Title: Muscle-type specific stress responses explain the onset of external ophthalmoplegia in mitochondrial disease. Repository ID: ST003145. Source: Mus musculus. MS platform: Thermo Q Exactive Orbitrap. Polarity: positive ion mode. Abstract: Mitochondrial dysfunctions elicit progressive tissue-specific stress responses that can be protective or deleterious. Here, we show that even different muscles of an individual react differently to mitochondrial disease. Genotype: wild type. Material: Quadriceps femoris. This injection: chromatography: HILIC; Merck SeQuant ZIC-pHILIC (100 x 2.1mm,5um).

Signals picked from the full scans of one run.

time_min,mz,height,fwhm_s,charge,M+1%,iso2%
9.17,484.556,4.4e5,7,-,-,-
9.17,414.618,4.4e5,9,-,-,-
9.17,212.852,4.2e5,19,-,-,-
9.17,360.717,3.6e5,12,-,-,-
9.17,156.102,3.1e5,12,-,-,-
9.17,488.550,2.9e5,7,-,-,-
9.17,538.601,2.5e5,14,-,-,-
9.17,364.712,2.5e5,12,-,-,-
9.17,482.558,2.2e5,7,-,-,-
9.17,466.590,2.2e5,8,-,-,-
9.17,423.084,1.9e5,8,-,-,-
9.17,560.485,1.8e5,7,-,-,-
9.17,610.535,1.6e5,9,-,-,-
9.17,241.829,1.5e5,5,-,-,-
9.17,660.585,1.4e5,9,-,-,-
9.17,261.181,1.3e5,8,-,-,-
9.17,574.558,1.3e5,9,-,-,-
9.19,326.738,2.1e6,19,-,-,-
9.19,324.740,2.1e6,19,-,-,-
9.19,320.722,1.1e6,13,-,-,-
9.19,424.696,8.8e5,19,-,-,-
9.19,328.735,7.7e5,17,-,-,-
9.19,362.714,5.6e5,15,-,-,-
9.19,390.660,5.1e5,11,-,-,-
9.19,536.603,3.8e5,11,-,-,-
9.19,384.702,3.6e5,15,-,-,-
9.19,564.625,3.0e5,16,-,-,-
9.19,498.629,2.6e5,13,-,-,-
9.19,468.587,2.3e5,8,-,-,-
9.19,396.652,2.2e5,11,-,-,-
9.19,277.095,2.2e5,14,-,-,-
9.19,510.580,2.1e5,9,-,-,-
9.19,214.850,1.6e5,13,-,-,-
9.21,286.784,6.7e5,15,-,-,-
9.21,100.076,5.8e5,21,-,-,-
9.21,148.097,5.1e5,11,-,-,-
9.21,588.651,4.2e5,17,-,-,-
9.21,486.697,4.1e5,16,-,-,-
9.21,560.630,3.2e5,14,-,-,-
9.21,476.600,2.7e5,12,-,-,-
